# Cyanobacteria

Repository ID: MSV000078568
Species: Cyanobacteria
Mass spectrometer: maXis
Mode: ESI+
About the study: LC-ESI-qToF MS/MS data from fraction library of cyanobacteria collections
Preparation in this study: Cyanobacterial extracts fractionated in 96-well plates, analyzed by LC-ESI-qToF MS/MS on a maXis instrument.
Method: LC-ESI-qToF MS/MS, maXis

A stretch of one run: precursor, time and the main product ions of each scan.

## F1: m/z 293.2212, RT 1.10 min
* 160.1336|100
* 273.2179|47
* 161.1391|18
* 138.9751|15
* 257.1093|15
* 64.0203|15
* 149.0224|15
* 150.0660|14
* 177.1658|14
* 157.0875|13

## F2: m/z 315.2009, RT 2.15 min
* 313.2108|100
* 240.9863|34
* 256.9376|31
* 256.0009|30
* 251.2041|29
* 248.9765|27
* 185.1131|26
* 274.2296|26
* 237.1657|25
* 244.8593|25

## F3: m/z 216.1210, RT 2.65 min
* 198.1269|100
* 182.0950|40
* 183.1062|30
* 144.1044|24
* 160.0928|24
* 146.0190|23
* 157.0903|23
* 132.9740|22
* 196.1057|21
* 105.0701|21

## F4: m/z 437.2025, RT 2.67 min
* 382.8812|100
* 220.1262|97
* 246.0749|93
* 391.7338|88
* 138.0599|86
* 379.1530|80
* 338.0804|78
* 357.2198|78
* 407.1531|78
* 346.1096|76

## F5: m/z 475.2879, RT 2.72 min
* 347.1057|100
* 273.1039|94
* 338.8708|86
* 220.1113|81
* 209.0751|78
* 345.1440|78
* 427.2341|78
* 438.2678|78
* 445.6877|78
* 397.2420|77

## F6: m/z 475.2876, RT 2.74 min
* 473.2702|100
* 314.1701|97
* 313.0990|92
* 472.2415|86
* 150.1004|83
* 274.8954|83
* 388.1154|80
* 401.2053|79
* 441.0336|79
* 363.1591|76

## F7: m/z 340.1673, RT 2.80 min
* 326.2321|100
* 300.2786|40
* 338.1772|31
* 324.1980|20
* 300.7810|20
* 322.1815|15
* 258.1494|9
* 323.1859|8
* 151.1143|7
* 172.1340|7

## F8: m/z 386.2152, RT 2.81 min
* 188.0554|100
* 370.2330|56
* 189.0562|44
* 205.0822|44
* 136.9743|42
* 170.1208|37
* 308.1469|35
* 199.1811|25
* 348.8649|25
* 335.0945|24

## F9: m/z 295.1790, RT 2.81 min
* 160.1329|100
* 267.1693|86
* 293.2458|67
* 268.1748|47
* 161.1346|39
* 293.1584|31
* 259.0978|27
* 95.0838|25
* 143.1554|25
* 289.1677|25

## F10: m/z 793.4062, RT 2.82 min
* 609.3791|100
* 437.9929|98
* 440.2484|93
* 283.1101|87
* 713.4003|87
* 586.1389|86
* 365.1523|84
* 697.2533|84
* 254.1292|82
* 506.2951|80

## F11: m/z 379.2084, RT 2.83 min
* 188.0510|100
* 171.1504|97
* 363.2236|97
* 280.1694|82
* 199.1441|68
* 205.0803|66
* 363.7255|36
* 374.1860|34
* 364.2413|29
* 154.1214|27

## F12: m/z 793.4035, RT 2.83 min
* 785.8376|100
* 644.1370|81
* 568.1301|80
* 432.2245|78
* 531.4041|78
* 437.2563|77
* 747.3146|77
* 380.1569|73
* 408.0688|73
* 635.1754|73

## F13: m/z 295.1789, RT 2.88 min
* 267.1709|100
* 268.1718|20
* 160.1339|14
* 151.0879|12
* 207.1501|10
* 293.2407|9
* 293.1796|8
* 195.0767|6
* 108.0825|6
* 269.1689|5

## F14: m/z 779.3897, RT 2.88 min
* 517.3770|100
* 777.4493|96
* 421.1332|82
* 582.3192|79
* 291.1166|78
* 303.1560|76
* 152.0667|73
* 354.2368|73
* 253.1947|72
* 193.1293|70

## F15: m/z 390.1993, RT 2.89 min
* 170.1181|100
* 188.0525|79
* 371.2346|60
* 388.2447|58
* 377.2350|50
* 105.0681|48
* 171.1532|38
* 310.9709|35
* 207.0771|33
* 100.1107|31

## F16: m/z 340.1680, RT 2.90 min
* 324.2000|100
* 125.0424|70
* 322.1812|41
* 97.0101|33
* 325.1995|31
* 323.1911|24
* 304.1716|22
* 91.0533|20
* 288.1927|20
* 92.0642|20

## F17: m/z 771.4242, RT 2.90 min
* 188.0531|100
* 205.0778|51
* 739.4527|36
* 496.2625|29
* 740.4589|15
* 170.1172|13
* 190.0471|13
* 186.1496|13
* 768.4783|12
* 292.1886|12

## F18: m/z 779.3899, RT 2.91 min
* 188.0506|100
* 695.4576|91
* 464.9217|86
* 777.4438|82
* 396.1680|79
* 163.1140|76
* 301.2336|71
* 415.2375|71
* 315.1652|70
* 762.3348|68

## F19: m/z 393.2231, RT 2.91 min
* 188.0525|100
* 154.1235|45
* 100.1140|43
* 377.2440|37
* 377.7386|35
* 138.0905|33
* 170.1159|28
* 391.2106|25
* 334.2536|24
* 199.1791|23

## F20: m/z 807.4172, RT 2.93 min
* 414.1721|100
* 805.3717|71
* 497.2483|66
* 564.2340|66
* 134.9993|65
* 155.0918|61
* 415.1566|61
* 109.0657|60
* 222.1616|60
* 244.1529|60

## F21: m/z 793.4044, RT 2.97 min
* 687.3846|100
* 343.1924|93
* 735.3849|88
* 435.1992|74
* 652.2462|71
* 674.3936|70
* 791.7042|70
* 708.4402|68
* 207.1521|67
* 247.1370|67

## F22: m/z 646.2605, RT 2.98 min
* 628.2964|100
* 629.3011|49
* 630.2939|46
* 134.1007|37
* 280.1101|34
* 417.2450|28
* 631.2944|20
* 197.1302|19
* 224.0493|19
* 282.1109|19

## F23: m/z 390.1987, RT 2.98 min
* 188.0526|100
* 189.0561|70
* 371.2396|66
* 205.0782|63
* 377.2357|52
* 387.7471|49
* 170.1173|43
* 387.2451|37
* 100.1124|34
* 190.0525|32

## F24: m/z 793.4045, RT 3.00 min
* 343.1903|100
* 315.1936|75
* 207.1502|70
* 674.3940|69
* 344.1870|67
* 790.4274|62
* 676.3868|59
* 735.3918|59
* 726.1627|52
* 774.4626|51

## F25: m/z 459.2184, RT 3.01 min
* 324.1993|100
* 325.2047|20
* 326.1941|12
* 142.0696|11
* 442.2204|9
* 239.1162|8
* 254.1039|8
* 182.1555|7
* 388.1311|7
* 244.1219|7

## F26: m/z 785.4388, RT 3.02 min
* 188.0526|100
* 674.3690|64
* 753.4663|62
* 205.0797|57
* 496.2631|47
* 754.4780|28
* 292.1867|28
* 206.0836|27
* 464.2310|25
* 189.0587|24

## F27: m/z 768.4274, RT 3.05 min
* 205.0796|100
* 188.0515|92
* 176.1559|53
* 498.2956|52
* 123.0819|47
* 764.5060|47
* 120.0831|45
* 327.2559|45
* 703.1017|45
* 137.1169|44

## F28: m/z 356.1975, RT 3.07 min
* 324.1990|100
* 325.2017|23
* 99.0812|5
* 354.2058|5
* 326.1966|4

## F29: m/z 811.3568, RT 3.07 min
* 714.3627|100
* 711.3655|84
* 808.4789|65
* 809.4944|65
* 499.2659|52
* 132.1059|47
* 807.4834|46
* 615.8201|42
* 309.2210|40
* 478.2066|40

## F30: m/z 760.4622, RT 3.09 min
* 208.1327|100
* 485.3010|50
* 453.2748|41
* 548.3692|39
* 728.4936|29
* 729.4977|28
* 377.2411|24
* 246.1476|23
* 487.3124|21
* 544.3364|19

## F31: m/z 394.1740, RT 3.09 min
* 324.1994|100
* 322.1848|36
* 325.1979|30
* 304.1736|22
* 391.7565|21
* 120.0789|20
* 149.0208|16
* 311.2711|16
* 116.0698|16
* 326.2036|14

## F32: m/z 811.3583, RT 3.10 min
* 498.2559|100
* 714.3610|79
* 312.2290|69
* 808.4750|68
* 809.4871|67
* 693.3560|63
* 286.1479|57
* 697.3812|57
* 755.4354|53
* 807.4880|52

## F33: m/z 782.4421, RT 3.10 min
* 188.0578|100
* 205.0758|98
* 208.1328|94
* 440.0443|88
* 577.7405|86
* 228.1292|85
* 779.3930|85
* 321.1985|82
* 496.2792|80
* 741.1277|79

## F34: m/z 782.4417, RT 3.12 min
* 780.2945|100
* 387.2891|83
* 205.0758|76
* 695.5267|75
* 277.1135|73
* 445.1381|73
* 414.1846|69
* 628.6992|69
* 763.3194|69
* 232.1766|68

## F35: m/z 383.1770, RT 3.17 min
* 383.1801|100
* 106.0758|39
* 182.1152|39
* 347.1762|36
* 354.2216|35
* 340.1429|35
* 342.6758|34
* 353.1477|33
* 141.0210|33
* 149.0954|33

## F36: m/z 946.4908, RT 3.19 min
* 557.3656|100
* 817.4876|69
* 656.4016|68
* 444.2855|52
* 375.2260|47
* 585.3625|42
* 359.2182|37
* 558.3675|37
* 818.4908|33
* 227.1781|32

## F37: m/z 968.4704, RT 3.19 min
* 724.3658|100
* 273.1893|75
* 965.5174|75
* 360.2455|74
* 297.1523|72
* 787.0258|71
* 425.3136|69
* 185.1698|67
* 239.1378|67
* 359.2418|67

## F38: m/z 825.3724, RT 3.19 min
* 627.1829|100
* 167.0840|98
* 657.2761|80
* 536.2028|78
* 366.6821|75
* 597.2988|74
* 363.2121|72
* 167.1432|71
* 674.1746|71
* 254.0943|70

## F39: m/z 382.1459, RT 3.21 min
* 280.1541|100
* 305.2148|81
* 268.7228|75
* 285.1529|74
* 198.1354|72
* 200.1260|71
* 324.1651|71
* 159.0340|70
* 367.2394|70
* 261.7148|69

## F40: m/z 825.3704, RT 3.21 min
* 728.3842|100
* 535.9827|86
* 406.1946|84
* 439.3229|77
* 722.7045|75
* 573.2117|71
* 454.1326|69
* 291.1915|67
* 385.1741|66
* 354.9452|64

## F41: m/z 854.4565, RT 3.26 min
* 852.4335|100
* 464.2409|83
* 189.0920|65
* 808.0206|64
* 575.4432|63
* 152.1086|62
* 393.2716|62
* 268.1330|60
* 440.1992|60
* 312.1252|59

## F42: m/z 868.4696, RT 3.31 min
* 161.1181|100
* 464.2532|93
* 323.1591|91
* 252.0942|89
* 434.8097|84
* 511.1374|84
* 185.1267|80
* 677.1903|80
* 250.1899|79
* 289.1037|79

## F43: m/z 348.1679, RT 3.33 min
* 173.0711|100
* 158.1187|89
* 346.1982|50
* 175.0693|47
* 332.1739|37
* 330.1840|36
* 109.1002|35
* 140.1094|29
* 176.1227|27
* 312.1670|26

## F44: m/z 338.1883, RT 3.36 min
* 336.2136|100
* 224.1114|44
* 238.9585|41
* 166.0905|34
* 180.0833|34
* 268.0383|34
* 103.0346|33
* 315.1269|33
* 115.0572|31
* 198.0738|31

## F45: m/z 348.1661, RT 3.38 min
* 173.0734|100
* 158.1176|93
* 330.1812|56
* 175.0697|47
* 140.1063|33
* 176.1288|27
* 332.1837|21
* 141.1130|18
* 141.0897|16
* 331.1796|16

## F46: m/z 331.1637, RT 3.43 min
* 113.1001|100
* 268.1230|97
* 329.1762|96
* 313.2378|77
* 134.0961|62
* 211.1373|62
* 287.1350|58
* 290.0755|57
* 112.9626|55
* 175.1147|54

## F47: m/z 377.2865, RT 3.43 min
* 375.2131|100
* 159.9913|63
* 307.2389|62
* 233.1964|55
* 375.2521|52
* 219.0355|47
* 357.1148|47
* 297.1698|45
* 168.9254|45
* 173.1117|45

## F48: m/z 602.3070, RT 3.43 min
* 422.2887|100
* 423.2944|30
* 230.1404|23
* 440.2947|11
* 193.1570|9
* 114.0525|9
* 165.1670|8
* 198.0737|7
* 154.0876|7
* 296.1281|6

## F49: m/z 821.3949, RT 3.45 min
* 111.0465|100
* 819.4299|77
* 806.5077|76
* 609.5270|69
* 437.0902|66
* 689.3856|63
* 530.2127|62
* 740.1965|62
* 357.1109|59
* 643.7588|58

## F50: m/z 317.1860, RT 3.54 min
* 315.2262|100
* 315.1713|31
* 162.9732|21
* 187.1107|20
* 161.1307|19
* 215.0492|14
* 119.0842|13
* 155.0720|13
* 156.0910|12
* 239.1276|12

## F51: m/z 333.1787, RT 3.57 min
* 331.1857|100
* 331.1476|29
* 289.1883|26
* 233.1113|26
* 243.1345|26
* 199.0733|25
* 157.1028|24
* 173.1090|23
* 261.1452|23
* 288.2755|23

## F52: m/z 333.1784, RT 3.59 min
* 331.1875|100
* 169.0883|36
* 217.1081|22
* 123.0799|22
* 135.1209|20
* 290.1201|20
* 222.1706|19
* 258.2756|19
* 181.0773|18
* 130.0786|17

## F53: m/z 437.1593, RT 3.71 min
* 170.1141|100
* 322.1979|90
* 341.7261|69
* 434.3024|62
* 421.7798|61
* 383.2557|59
* 185.1622|56
* 189.1687|47
* 175.0965|43
* 435.2212|41

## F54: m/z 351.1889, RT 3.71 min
* 333.2079|100
* 349.2007|95
* 153.0544|75
* 319.1889|56
* 332.2241|53
* 195.1032|51
* 121.1016|47
* 151.0798|39
* 197.1315|38
* 147.0838|37

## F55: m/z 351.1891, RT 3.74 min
* 319.1905|100
* 333.2046|72
* 349.1919|56
* 291.1951|40
* 334.2028|40
* 334.2273|36
* 326.1811|35
* 332.2243|34
* 153.0548|32
* 95.0909|30

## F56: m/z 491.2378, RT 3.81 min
* 489.3126|100
* 273.1467|63
* 413.2719|54
* 384.2614|50
* 418.3135|49
* 383.2883|48
* 489.2588|48
* 245.1121|46
* 142.1079|46
* 370.2693|46

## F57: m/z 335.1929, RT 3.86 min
* 333.2022|100
* 313.1912|29
* 127.1165|28
* 139.0860|28
* 277.1371|26
* 239.1660|22
* 274.1174|22
* 222.0049|21
* 319.1652|21
* 333.1555|21

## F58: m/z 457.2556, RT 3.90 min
* 349.2772|100
* 335.2625|99
* 195.1847|95
* 363.2958|76
* 454.3109|72
* 209.2050|71
* 278.0817|71
* 241.1770|68
* 152.1306|66
* 217.1670|63

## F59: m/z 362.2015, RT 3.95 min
* 344.2191|100
* 345.2243|33
* 273.2230|6
* 343.2404|6
* 360.6772|6
* 116.0733|5
* 247.1763|5
* 262.1337|5
* 198.0181|5
* 265.1689|5

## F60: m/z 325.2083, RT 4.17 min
* 285.2808|100
* 307.2285|61
* 137.0586|57
* 277.1779|51
* 286.3144|49
* 265.2619|41
* 323.2227|41
* 279.9617|35
* 303.1134|34
* 163.1125|33
